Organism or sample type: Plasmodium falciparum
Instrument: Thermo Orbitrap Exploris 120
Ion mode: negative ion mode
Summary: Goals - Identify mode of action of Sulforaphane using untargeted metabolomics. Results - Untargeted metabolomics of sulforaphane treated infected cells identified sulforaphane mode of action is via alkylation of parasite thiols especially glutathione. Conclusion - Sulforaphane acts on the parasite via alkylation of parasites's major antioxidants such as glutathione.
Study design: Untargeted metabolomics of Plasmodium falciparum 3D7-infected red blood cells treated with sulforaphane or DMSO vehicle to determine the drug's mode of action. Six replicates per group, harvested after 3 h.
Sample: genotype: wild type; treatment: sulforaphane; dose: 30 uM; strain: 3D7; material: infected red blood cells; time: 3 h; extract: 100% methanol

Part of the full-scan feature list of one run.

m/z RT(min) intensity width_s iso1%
705.423 9.81 1.7e5 17 33
631.382 9.81 7.4e4 18 -
970.708 9.83 1.3e5 53 -
253.086 9.84 4.5e5 18 10
697.380 9.86 1.3e5 15 -
316.115 9.87 6.5e4 15 -
93.020 9.89 6.3e4 6 -
575.312 9.90 4.4e5 63 -
305.045 9.90 4.1e5 38 -
140.986 9.90 1.0e5 89 -
473.311 9.90 9.5e4 53 -
116.929 9.92 6.6e5 7 -
129.019 9.92 2.1e5 37 -
111.020 9.92 1.6e5 19 -
232.094 9.93 1.2e5 21 -
431.153 9.95 7.8e4 15 -
172.958 9.97 1.3e5 56 -
618.359 9.98 9.5e4 33 -
93.020 9.98 6.9e4 7 -
364.118 10.00 6.5e5 15 17
488.256 10.00 6.8e4 14 -
844.370 10.01 1.0e5 13 -
421.681 10.01 8.0e4 13 -
122.976 10.03 1.5e5 70 -
189.077 10.03 1.1e5 58 -
405.096 10.03 7.7e4 16 -
633.176 10.04 7.6e4 67 -
587.366 10.06 4.7e5 17 37
326.119 10.06 1.4e5 15 -
376.136 10.07 4.4e5 14 -
487.252 10.07 2.7e5 14 -
813.534 10.07 6.4e4 17 -
391.154 10.09 5.1e5 13 23
136.033 10.09 1.5e5 17 -
229.083 10.09 9.4e4 32 -
151.061 10.09 8.4e4 12 -
413.136 10.09 7.7e4 13 -
288.120 10.10 4.0e5 13 12
202.049 10.10 2.5e5 13 -
617.356 10.12 2.5e5 40 -
383.122 10.12 9.5e4 9 -
858.570 10.13 1.4e5 12 43
664.118 10.13 1.2e5 9 27
164.039 10.13 7.3e4 15 -
467.152 10.13 6.6e4 12 -
631.393 10.15 6.2e5 14 31
167.021 10.15 1.9e5 12 -
857.561 10.15 1.3e5 14 -
290.088 10.19 6.3e5 14 12
194.906 10.19 4.7e5 7 -
275.088 10.19 2.3e5 16 -
630.274 10.19 1.9e5 11 39
244.167 10.19 1.3e5 13 -
278.981 10.19 1.0e5 6 -
195.906 10.19 9.2e4 6 -
647.242 10.19 8.4e4 11 -
774.481 10.19 8.2e4 80 -
283.030 10.19 8.1e4 7 -
134.895 10.19 7.9e4 6 -
516.231 10.19 7.6e4 15 -
865.159 10.19 7.4e4 6 -
161.045 10.21 3.6e5 23 -
303.083 10.21 2.8e5 29 -
698.399 10.21 9.5e4 12 -
245.114 10.21 7.5e4 14 -
557.144 10.21 6.9e4 14 -
115.004 10.23 4.4e5 21 -
228.051 10.23 3.9e5 14 8
459.257 10.23 2.7e5 14 24
318.076 10.23 1.4e5 11 -
273.073 10.23 1.4e5 14 -
359.119 10.23 1.4e5 11 -
663.338 10.23 1.3e5 16 37
470.152 10.23 1.1e5 10 -
358.210 10.23 1.1e5 19 -
73.568 10.24 5.6e5 5 -
245.078 10.24 4.0e5 12 10
228.099 10.24 2.1e5 13 -
843.176 10.24 1.7e5 10 37
211.001 10.24 1.6e5 12 -
568.280 10.24 1.0e5 9 -
368.038 10.24 7.3e4 13 -
367.105 10.24 6.5e4 12 -
873.190 10.26 4.3e5 24 39
424.033 10.26 8.4e4 12 -
582.296 10.26 6.7e4 11 -
653.140 10.27 6.7e4 14 -
275.054 10.29 2.1e5 12 -
1001.856 10.29 1.1e5 18 -
471.263 10.29 9.8e4 16 -
1009.165 10.30 3.1e5 13 47
767.646 10.30 2.6e5 19 24
457.248 10.30 1.6e5 11 -
702.080 10.30 7.1e4 23 -
693.120 10.30 6.6e4 8 -
760.079 10.32 2.5e5 23 -
835.634 10.32 9.4e4 13 63
579.241 10.32 7.5e4 27 -
1005.649 10.33 1.8e5 15 20
888.270 10.33 8.9e4 19 -
662.603 10.35 4.6e5 16 13
562.036 10.35 2.6e5 22 -
768.148 10.35 1.5e5 19 -
970.189 10.35 7.4e4 24 -
662.149 10.35 6.6e4 11 -
1005.148 10.36 3.6e5 16 -
143.035 10.36 2.6e5 22 -
110.463 10.36 8.8e4 12 -
408.011 10.36 7.7e4 11 -
73.679 10.38 2.5e5 16 -
110.408 10.38 1.2e5 12 -
283.256 10.38 6.3e4 7 -
558.065 10.39 1.2e5 17 -
601.077 10.39 1.0e5 13 -
93.020 10.39 7.0e4 6 -
1004.647 10.41 5.0e5 14 -
662.139 10.41 1.6e5 16 -
1006.149 10.41 7.9e4 14 -
888.772 10.41 7.3e4 17 -
684.085 10.42 5.6e5 24 26
662.131 10.42 1.3e5 15 -
1001.354 10.42 1.3e5 17 49
1012.633 10.42 9.7e4 11 -
932.633 10.42 9.3e4 11 76
761.083 10.42 6.9e4 22 -
718.059 10.42 6.6e4 20 -
545.196 10.42 6.5e4 16 -
578.010 10.45 7.4e4 23 -
195.906 10.45 6.7e4 11 -
549.296 10.48 1.2e5 22 30
911.142 10.48 6.8e4 10 -
969.186 10.50 1.6e5 27 -
909.149 10.50 9.4e4 8 68
93.020 10.50 6.7e4 7 -
548.312 10.51 3.7e5 77 29
898.158 10.51 2.7e5 8 64
230.022 10.51 8.8e4 14 -
842.165 10.51 8.6e4 14 -
373.209 10.55 4.9e5 16 17
566.604 10.55 9.0e4 7 52
611.367 10.55 8.5e4 8 -
224.056 10.56 9.5e4 18 -
533.106 10.56 7.9e4 13 -
469.064 10.56 7.4e4 12 -
493.087 10.56 6.4e4 9 -
412.032 10.58 5.5e5 12 12
248.033 10.58 1.4e5 13 -
159.030 10.58 1.2e5 19 -
683.435 10.58 1.1e5 10 44
561.253 10.58 6.2e4 12 -
430.042 10.59 1.1e5 13 -
448.230 10.59 1.0e5 17 -
172.958 10.59 8.7e4 19 -
555.088 10.59 8.1e4 11 -
383.100 10.59 6.8e4 6 -
228.099 10.61 1.4e5 13 -
715.470 10.61 7.0e4 13 45
330.077 10.61 6.8e4 40 -
489.303 10.62 6.1e5 18 28
682.193 10.62 9.2e4 9 -
745.513 10.62 7.4e4 14 -
369.121 10.64 5.9e5 9 13
488.309 10.64 4.9e5 15 10
368.125 10.64 1.7e5 9 -
363.023 10.64 1.4e5 16 -
215.033 10.64 7.7e4 12 -
213.017 10.64 6.6e4 13 -
194.906 10.67 6.6e5 5 -
318.096 10.67 4.4e5 11 -
795.434 10.67 2.3e5 4 42
164.035 10.67 1.6e5 28 -
117.929 10.67 1.5e5 15 -
134.895 10.67 9.6e4 12 -
189.088 10.67 6.7e4 11 -
653.184 10.68 2.9e5 7 21
76.970 10.68 2.9e5 107 -
844.182 10.68 2.8e5 12 31
115.040 10.68 1.7e5 151 -
256.096 10.68 1.2e5 11 -
171.006 10.70 2.6e5 12 -
647.388 10.70 1.6e5 18 -
175.061 10.70 1.3e5 28 -
243.046 10.70 1.2e5 10 -
187.061 10.70 1.2e5 101 -
215.056 10.70 8.2e4 34 -
228.064 10.70 7.9e4 9 -
217.072 10.70 7.5e4 28 -
93.020 10.70 7.3e4 16 -
438.175 10.71 3.1e5 9 20
423.030 10.71 2.1e5 16 -
205.072 10.71 1.7e5 24 -
685.069 10.71 1.5e5 11 29
263.994 10.71 1.4e5 8 -
351.177 10.71 1.2e5 11 -
422.079 10.71 1.1e5 6 -
371.156 10.71 9.9e4 15 -
195.059 10.71 9.8e4 15 -
513.119 10.71 8.1e4 5 -
407.115 10.71 7.7e4 11 -
370.116 10.71 7.5e4 10 -
